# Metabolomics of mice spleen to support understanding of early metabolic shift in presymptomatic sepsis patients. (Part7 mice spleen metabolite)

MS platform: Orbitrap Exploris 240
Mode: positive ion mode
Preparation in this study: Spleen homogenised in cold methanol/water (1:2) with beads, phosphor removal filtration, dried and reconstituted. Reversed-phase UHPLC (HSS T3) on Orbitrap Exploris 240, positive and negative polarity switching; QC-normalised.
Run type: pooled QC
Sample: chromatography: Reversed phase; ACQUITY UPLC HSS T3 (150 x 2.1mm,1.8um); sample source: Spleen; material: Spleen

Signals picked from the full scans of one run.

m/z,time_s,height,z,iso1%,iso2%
136.062,221,5.1e5,1,6,-
135.969,221,4.0e5,-,-,-
248.124,221,3.9e5,1,9,-
317.193,221,2.9e5,1,14,-
117.959,222,1.6e6,-,-,-
89.964,224,7.5e5,-,-,-
118.086,225,8.8e5,-,-,-
80.049,225,5.3e5,-,-,-
186.058,225,3.1e5,1,8,6
246.145,227,2.9e6,1,11,1
69.070,229,3.9e5,1,7,-
232.027,230,6.2e5,1,8,9
447.203,230,3.2e5,-,-,-
116.107,231,1.1e6,1,8,-
231.097,231,2.8e5,1,11,-
118.086,236,1.0e6,-,-,-
69.045,237,3.7e5,-,-,-
89.964,238,7.6e5,-,-,-
96.159,240,2.4e6,1,11,-
117.959,240,1.6e6,-,-,-
375.235,240,3.6e5,1,16,-
296.124,241,3.1e5,1,19,-
242.089,241,4.0e5,1,7,9
118.086,242,1.4e6,-,-,-
143.118,242,2.8e5,1,8,-
191.103,243,2.7e6,1,9,1
141.158,243,1.3e6,-,-,-
95.153,243,6.7e5,1,6,2
104.071,243,4.5e5,1,6,-
273.101,244,3.0e5,1,10,5
260.172,245,1.5e6,1,9,-
89.964,246,6.7e5,-,-,-
168.066,246,5.9e5,1,9,-
86.096,247,8.7e5,-,-,-
150.055,247,5.9e5,1,10,-
69.045,247,4.3e5,-,-,-
80.049,248,6.2e5,-,-,-
117.959,249,1.4e6,-,-,-
219.098,249,5.0e5,1,10,-
161.092,250,3.9e5,1,10,-
345.224,251,8.8e5,1,15,-
232.027,251,1.6e6,1,7,11
448.210,251,1.3e6,1,19,5
80.049,251,1.2e6,-,-,-
317.116,251,1.0e6,1,14,22
447.202,251,9.1e5,-,-,-
363.121,251,6.5e5,1,15,-
578.297,251,5.9e5,1,30,7
763.311,251,5.0e5,-,-,-
894.406,251,4.3e5,1,46,22
502.130,251,4.2e5,2,50,-
764.317,251,4.0e5,1,34,17
474.667,251,3.3e5,-,-,-
633.224,251,2.9e5,1,37,21
475.169,252,4.0e5,2,47,-
237.090,253,7.8e5,1,8,6
221.095,253,7.7e5,1,10,-
86.099,253,4.1e5,-,-,-
222.112,254,1.8e6,1,13,-
423.233,254,6.2e5,2,49,-
143.081,255,1.2e6,-,-,-
254.111,255,2.8e5,-,-,-
90.055,255,4.8e5,-,-,-
268.140,256,8.9e5,1,12,-
484.324,256,4.7e5,3,103,-
411.899,257,1.7e6,3,64,-
90.055,257,1.2e6,-,-,-
617.344,257,1.1e6,2,55,-
138.043,257,8.8e5,1,5,-
132.066,257,5.2e5,-,-,-
273.084,257,2.9e6,1,11,-
80.049,257,2.4e6,1,6,-
295.066,257,1.7e6,1,13,-
295.187,257,1.4e6,2,31,-
357.893,257,9.4e5,3,59,-
175.002,257,5.3e5,-,-,-
236.971,257,3.7e5,-,-,-
208.640,257,3.3e5,-,-,-
589.367,257,3.0e5,-,-,-
215.103,258,6.3e5,-,-,-
400.579,259,1.8e6,3,56,-
219.098,259,1.4e6,1,9,-
353.555,259,3.2e5,-,-,-
335.006,259,3.1e5,-,-,-
441.626,259,5.5e5,3,83,-
409.677,259,5.3e5,-,-,-
259.171,259,3.1e5,-,-,-
395.907,260,7.8e5,3,70,-
641.414,260,6.4e5,3,97,-
481.563,260,4.6e5,-,-,-
463.233,260,3.7e5,-,-,-
193.064,260,3.3e5,-,-,-
315.203,260,2.9e5,1,13,-
631.410,261,7.9e5,3,120,-
474.060,261,7.8e5,-,-,-
550.689,261,6.1e5,3,84,-
473.810,261,5.7e5,2,64,-
481.312,261,3.4e5,-,-,-
345.250,261,8.0e5,-,-,-
319.140,261,6.3e5,-,-,-
310.151,261,6.2e5,2,27,-
167.091,261,5.3e5,-,-,-
189.073,261,3.9e5,-,-,-
417.711,261,3.1e5,2,28,-
397.256,263,1.2e6,1,23,-
199.131,263,7.1e5,2,15,-
190.618,263,5.9e5,-,-,-
152.107,263,5.2e5,1,14,-
146.118,263,4.3e5,-,-,-
287.189,263,4.2e5,-,-,-
629.998,263,4.0e5,-,-,-
251.166,263,3.8e5,-,-,-
364.137,263,3.2e5,-,-,-
630.903,263,3.1e5,-,-,-
525.167,263,2.9e5,-,-,-
453.173,263,2.8e6,-,-,-
250.080,263,1.0e6,-,-,-
317.218,263,9.8e5,1,12,-
477.170,263,8.6e5,-,-,-
288.167,263,8.1e5,-,-,-
226.082,263,6.6e5,-,-,-
618.896,263,6.1e5,2,106,-
787.246,263,5.6e5,-,-,-
629.798,263,5.5e5,-,-,-
495.518,263,4.5e5,-,-,-
495.719,263,4.4e5,-,-,-
786.995,263,4.2e5,-,-,-
113.048,263,3.0e5,-,-,-
86.096,264,2.6e6,-,-,-
347.229,264,1.4e6,1,16,-
246.145,264,1.1e6,1,9,-
274.187,264,8.9e5,-,-,-
619.146,264,8.9e5,-,-,-
403.230,264,8.3e5,1,17,-
247.075,264,6.4e5,-,-,-
491.192,264,5.7e5,-,-,-
495.318,264,4.5e5,-,-,-
445.720,264,4.2e5,-,-,-
201.123,264,3.9e5,-,-,-
444.209,264,3.6e5,-,-,-
229.118,264,3.1e5,-,-,-
495.919,264,2.9e5,-,-,-
619.647,264,2.9e5,-,-,-
269.113,265,1.2e6,-,-,-
123.044,265,9.6e5,-,-,-
147.044,265,7.8e5,-,-,-
282.006,265,5.9e5,-,-,-
329.722,265,5.8e5,2,35,-
119.049,265,4.1e5,-,-,-
604.179,265,3.9e5,-,-,-
604.379,265,3.4e5,-,-,-
217.118,265,2.4e6,-,-,-
584.294,265,1.4e6,-,-,-
272.124,265,1.1e6,-,-,-
271.140,265,7.7e5,-,-,-
507.991,265,7.3e5,3,88,-
252.150,265,5.8e5,-,-,-
331.234,265,5.1e5,-,-,-
754.973,265,3.4e5,2,48,-
223.075,265,3.2e5,-,-,-
620.381,265,2.9e5,-,-,-
383.204,266,2.8e6,-,-,-
187.108,266,2.5e6,-,-,-
315.194,266,1.9e6,3,43,-
134.081,266,9.7e5,-,-,-
361.245,266,6.4e5,-,-,-
472.288,266,6.2e5,-,-,-
227.102,266,5.1e5,-,-,-
144.066,266,4.3e5,-,-,-
770.063,266,3.4e5,-,-,-
590.370,267,1.7e6,2,62,-
587.123,267,9.0e5,-,-,-
491.905,267,7.8e5,3,77,-
586.872,267,6.6e5,2,93,-
737.354,267,6.5e5,-,-,-
394.250,267,6.2e5,-,-,-
629.790,267,4.4e5,-,-,-
469.900,267,4.2e5,-,-,-
279.677,267,3.9e5,2,29,-
629.991,267,3.9e5,-,-,-
787.235,267,3.7e5,-,-,-
641.887,267,3.7e5,-,-,-
524.994,267,3.2e5,-,-,-
641.720,267,3.2e5,3,71,-
656.018,267,2.9e5,-,-,-
104.053,267,1.9e6,1,5,-
258.181,267,1.5e6,1,13,-
219.098,267,1.4e6,-,-,-
233.113,267,1.2e6,-,-,-
310.522,267,1.0e6,-,-,-
158.154,267,8.9e5,-,-,-
465.280,267,5.9e5,-,-,-
665.661,267,4.4e5,-,-,-
665.913,267,3.4e5,-,-,-
388.231,267,3.0e5,-,-,-
345.225,268,1.7e6,1,16,-
276.119,268,8.1e5,-,-,-
331.209,268,7.9e5,-,-,-
614.252,268,6.7e5,-,-,-
614.109,268,5.6e5,-,-,-
